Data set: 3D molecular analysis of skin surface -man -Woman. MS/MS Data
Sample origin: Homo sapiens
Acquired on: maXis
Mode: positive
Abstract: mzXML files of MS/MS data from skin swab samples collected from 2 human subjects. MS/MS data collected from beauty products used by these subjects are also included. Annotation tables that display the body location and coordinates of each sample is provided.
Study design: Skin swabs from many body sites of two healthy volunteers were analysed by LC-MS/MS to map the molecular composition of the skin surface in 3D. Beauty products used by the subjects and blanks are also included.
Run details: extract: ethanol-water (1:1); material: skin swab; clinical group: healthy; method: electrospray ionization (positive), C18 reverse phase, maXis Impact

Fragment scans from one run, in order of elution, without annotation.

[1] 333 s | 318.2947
"96.961","16"  "97.102","23"  "100.122","17"  "111.050","21"  "124.044","18"  "134.096","18"  "228.096","19"  "235.248","16"  "253.258","16"  "270.131","16"  "270.287","16"  "271.274","16"  "273.175","19"  "282.277","42"  "283.284","30"  "289.133","27"  "295.176","18"  "300.290","100"  "301.295","51"  "302.303","16"  "308.263","17"  "316.211","16"

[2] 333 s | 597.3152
"107.095","23"  "161.081","27"  "173.054","27"  "181.017","29"  "193.113","30"  "253.138","23"  "279.188","24"  "293.177","28"  "307.170","30"  "331.113","23"  "357.232","23"  "359.244","30"  "379.124","31"  "394.195","35"  "410.216","29"  "413.224","30"  "439.191","31"  "445.209","31"  "469.219","39"  "594.246","34"  "594.323","43"  "595.353","100"

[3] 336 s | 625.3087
"125.099","92"  "207.175","75"  "211.090","97"  "219.105","70"  "239.098","75"  "292.918","73"  "311.194","70"  "312.182","70"  "318.304","66"  "385.221","78"  "385.784","67"  "397.247","64"  "437.206","100"  "468.986","64"  "487.672","80"  "487.883","67"  "517.656","73"  "587.429","80"  "605.325","69"  "608.443","69"  "611.338","70"  "623.266","67"

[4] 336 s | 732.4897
"89.898","7"  "131.093","9"  "138.850","8"  "184.975","8"  "188.082","7"  "191.109","10"  "236.814","9"  "270.288","9"  "277.144","7"  "282.279","10"  "315.199","9"  "318.257","10"  "318.301","100"  "319.307","21"  "323.175","8"  "337.240","7"  "350.243","7"  "416.704","8"  "437.196","28"  "445.222","8"  "459.274","7"  "730.425","8"

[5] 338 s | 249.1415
"107.084","63"  "135.053","66"  "151.071","55"  "158.926","35"  "165.022","60"  "179.110","100"  "231.133","16"  "231.230","69"  "240.096","98"  "247.263","47"

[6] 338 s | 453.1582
"125.066","43"  "131.086","59"  "137.020","75"  "151.071","53"  "155.102","40"  "183.112","57"  "209.119","49"  "253.173","51"  "283.237","42"  "287.203","52"  "351.261","56"  "376.219","42"  "384.331","44"  "386.100","58"  "399.182","75"  "411.176","48"  "419.214","54"  "422.247","56"  "435.233","51"  "451.236","100"  "451.262","46"  "451.303","96"

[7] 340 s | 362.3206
"157.102","24"  "163.050","34"  "163.075","28"  "187.155","30"  "195.101","24"  "199.021","25"  "216.957","34"  "225.070","21"  "253.104","31"  "254.143","21"  "317.210","17"  "319.067","21"  "324.210","27"  "326.318","29"  "327.303","29"  "329.279","20"  "335.969","17"  "338.122","16"  "344.317","100"  "345.322","59"  "360.120","39"  "360.210","22"

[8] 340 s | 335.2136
"120.976","51"  "147.112","78"  "164.109","75"  "174.032","94"  "192.936","47"  "215.097","94"  "227.744","82"  "241.180","57"  "249.086","39"  "252.142","61"  "264.249","100"  "277.167","67"  "277.190","53"  "314.935","67"  "317.203","63"  "320.187","71"  "333.152","94"  "333.199","71"

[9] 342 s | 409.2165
"101.063","64"  "135.119","85"  "163.075","74"  "206.117","70"  "240.109","72"  "281.735","89"  "287.089","74"  "291.198","70"  "293.120","85"  "293.188","66"  "321.225","87"  "323.945","85"  "343.187","87"  "345.211","75"  "361.163","70"  "375.263","85"  "386.191","75"  "386.222","68"  "392.750","83"  "407.123","72"  "407.237","100"  "407.323","85"

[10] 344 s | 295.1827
"121.096","49"  "123.040","55"  "141.120","49"  "161.124","52"  "162.976","55"  "170.015","61"  "175.060","61"  "177.057","63"  "179.147","62"  "226.944","63"  "231.178","65"  "250.186","66"  "252.198","59"  "253.148","59"  "253.892","56"  "277.173","68"  "277.215","100"  "279.236","86"  "285.109","63"  "293.136","59"  "293.175","84"  "293.211","62"

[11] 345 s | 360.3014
"98.976","62"  "106.077","51"  "133.115","81"  "138.129","54"  "153.994","66"  "156.952","74"  "182.012","82"  "199.799","65"  "201.156","91"  "217.150","65"  "226.952","76"  "249.148","54"  "255.228","87"  "283.116","63"  "286.286","57"  "293.031","62"  "295.188","60"  "301.956","57"  "307.794","60"  "325.135","68"  "339.081","69"  "343.253","100"

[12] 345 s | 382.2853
"122.095","62"  "192.140","100"  "195.087","59"  "201.076","68"  "210.180","61"  "221.116","53"  "227.180","51"  "227.213","73"  "243.177","65"  "252.173","51"  "255.194","46"  "313.178","76"  "333.129","53"  "343.117","52"  "345.240","53"  "363.215","68"  "365.240","44"  "374.153","66"  "375.170","59"  "380.190","76"  "380.217","46"  "380.718","68"

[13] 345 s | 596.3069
"105.069","100"  "119.087","82"  "131.086","64"  "169.986","82"  "267.126","81"  "277.177","63"  "285.099","63"  "299.158","61"  "341.827","61"  "347.136","69"  "349.167","66"  "375.212","64"  "451.844","90"  "525.323","64"  "540.286","67"  "547.369","67"  "551.301","64"  "561.296","66"  "593.295","66"  "593.406","88"  "594.396","64"  "594.536","63"

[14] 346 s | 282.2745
"95.087","44"  "97.106","37"  "121.098","46"  "124.002","37"  "133.058","47"  "217.112","18"  "223.139","40"  "242.849","55"  "243.100","28"  "245.224","36"  "246.023","31"  "247.245","40"  "252.270","52"  "264.267","100"  "265.267","41"  "267.003","31"  "280.224","25"

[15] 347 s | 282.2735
"83.093","60"  "100.966","42"  "105.028","27"  "108.090","56"  "127.079","54"  "135.118","58"  "155.075","37"  "163.067","35"  "167.139","44"  "183.141","45"  "196.089","36"  "208.127","59"  "227.210","27"  "241.130","8"  "252.265","100"  "253.265","50"  "258.729","60"  "262.015","56"  "264.258","33"  "265.172","36"  "265.270","56"  "267.224","55"

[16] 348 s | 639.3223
"105.032","40"  "109.098","35"  "119.087","32"  "163.115","34"  "189.085","36"  "244.091","35"  "250.148","36"  "282.283","34"  "317.241","40"  "321.163","39"  "322.104","36"  "335.214","44"  "337.099","56"  "338.104","35"  "398.240","35"  "453.305","35"  "547.024","35"  "603.299","43"  "621.369","35"  "623.375","33"  "636.404","35"  "637.324","100"

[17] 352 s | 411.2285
"106.917","9"  "109.847","8"  "139.080","25"  "245.133","14"  "251.200","10"  "259.171","8"  "269.072","12"  "295.095","16"  "320.172","9"  "325.264","14"  "338.212","8"  "338.377","7"  "338.996","18"  "343.135","12"  "377.246","10"  "394.269","15"  "395.207","11"  "409.152","19"  "409.205","28"  "409.269","8"  "409.354","14"  "411.234","100"

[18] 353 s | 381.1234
"149.057","20"  "155.110","20"  "173.793","19"  "190.121","19"  "197.013","23"  "228.066","20"  "238.105","19"  "263.079","20"  "281.180","20"  "282.209","19"  "297.161","20"  "304.931","20"  "325.156","22"  "332.712","21"  "337.799","21"  "343.132","71"  "343.212","20"  "361.145","21"  "371.240","21"  "374.176","20"  "379.204","23"  "379.247","100"

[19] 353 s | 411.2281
"104.076","31"  "176.118","22"  "177.149","24"  "181.084","29"  "223.133","31"  "224.246","23"  "233.149","27"  "240.979","24"  "257.026","39"  "291.197","24"  "301.220","29"  "303.202","22"  "311.127","22"  "317.089","24"  "343.176","24"  "348.160","28"  "372.702","31"  "378.144","26"  "390.713","34"  "402.181","26"  "405.485","29"  "409.197","100"

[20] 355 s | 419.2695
"109.062","18"  "141.971","24"  "171.130","21"  "203.142","16"  "224.059","23"  "239.018","25"  "240.985","18"  "253.142","17"  "261.185","20"  "289.184","20"  "291.242","24"  "307.146","19"  "308.843","16"  "319.152","18"  "343.125","18"  "348.168","22"  "371.824","20"  "395.089","24"  "396.137","16"  "410.217","24"  "417.269","29"  "419.275","100"

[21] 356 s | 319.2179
"138.101","56"  "149.062","61"  "223.237","63"  "227.066","59"  "276.184","41"  "277.164","55"  "282.287","69"  "288.835","42"  "297.752","49"  "299.148","38"  "301.227","58"  "302.171","23"  "303.231","38"  "317.172","94"  "317.210","100"  "317.320","42"

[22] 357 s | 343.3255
"105.031","17"  "109.102","15"  "122.066","14"  "133.171","15"  "163.076","48"  "176.110","16"  "189.107","15"  "203.025","14"  "209.148","14"  "217.811","15"  "223.826","14"  "245.152","16"  "255.230","64"  "282.280","100"  "283.280","46"  "284.289","17"  "291.969","23"  "301.082","18"  "309.216","15"  "326.306","19"  "341.243","19"  "341.254","20"

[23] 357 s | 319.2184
"110.114","32"  "139.976","18"  "149.055","17"  "151.120","21"  "167.175","20"  "168.144","29"  "195.218","16"  "213.099","21"  "222.198","18"  "235.260","26"  "237.172","17"  "241.072","29"  "245.232","27"  "254.749","19"  "281.261","21"  "285.173","25"  "300.164","20"  "301.212","27"  "315.712","19"  "317.171","23"  "317.316","23"  "319.222","100"

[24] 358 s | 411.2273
"132.130","55"  "136.124","71"  "149.133","58"  "169.051","64"  "211.125","52"  "246.898","47"  "251.125","52"  "275.189","50"  "282.698","58"  "296.959","69"  "299.192","50"  "305.046","48"  "315.171","55"  "345.118","58"  "345.153","81"  "348.004","100"  "348.164","63"  "373.245","58"  "387.960","47"  "392.245","55"  "393.306","90"  "403.172","56"

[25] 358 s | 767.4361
"157.084","25"  "221.131","27"  "228.971","24"  "245.068","23"  "393.251","28"  "421.226","25"  "454.985","27"  "469.296","26"  "505.340","23"  "566.514","32"  "566.992","23"  "671.210","23"  "715.505","26"  "731.453","23"  "733.406","23"  "748.491","25"  "749.395","23"  "753.498","25"  "764.434","44"  "765.379","44"  "765.420","61"  "767.447","100"

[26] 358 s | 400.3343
"95.087","39"  "97.065","40"  "133.102","38"  "137.094","41"  "185.121","47"  "203.032","52"  "214.166","43"  "257.134","44"  "259.171","48"  "279.012","40"  "281.247","100"  "282.256","38"  "282.283","55"  "299.092","40"  "311.120","43"  "326.169","41"  "343.128","52"  "367.045","55"  "380.202","55"  "390.214","48"  "398.194","47"  "398.323","42"

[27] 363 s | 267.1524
"121.070","72"  "135.061","74"  "137.972","86"  "139.040","69"  "157.079","60"  "163.093","60"  "165.091","78"  "176.922","72"  "186.179","26"  "208.108","62"  "213.096","65"  "215.175","24"  "224.086","100"  "225.076","64"  "236.122","45"  "242.864","60"  "244.057","78"  "252.869","65"  "260.905","47"  "264.171","31"  "265.133","71"  "265.174","69"

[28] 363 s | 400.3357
"91.055","8"  "211.784","6"  "213.168","6"  "215.932","6"  "237.217","8"  "245.062","6"  "258.886","11"  "261.155","7"  "280.084","6"  "281.250","42"  "282.264","7"  "283.287","8"  "293.215","7"  "324.199","7"  "326.191","6"  "345.151","9"  "361.378","7"  "367.660","7"  "381.200","6"  "385.282","7"  "398.267","7"  "400.341","100"

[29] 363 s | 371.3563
"107.082","14"  "132.102","14"  "145.101","14"  "149.138","10"  "171.034","14"  "220.073","20"  "231.054","12"  "246.048","12"  "255.233","17"  "261.110","11"  "262.144","12"  "268.260","12"  "278.215","12"  "282.279","100"  "283.279","11"  "284.291","23"  "295.260","11"  "309.995","11"  "325.681","13"  "338.180","13"  "354.270","14"  "369.276","12"

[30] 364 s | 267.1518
"84.105","18"  "109.102","14"  "133.099","18"  "165.127","17"  "213.069","20"  "233.186","26"  "236.100","22"  "236.122","9"  "251.188","19"  "265.139","14"  "267.154","100"
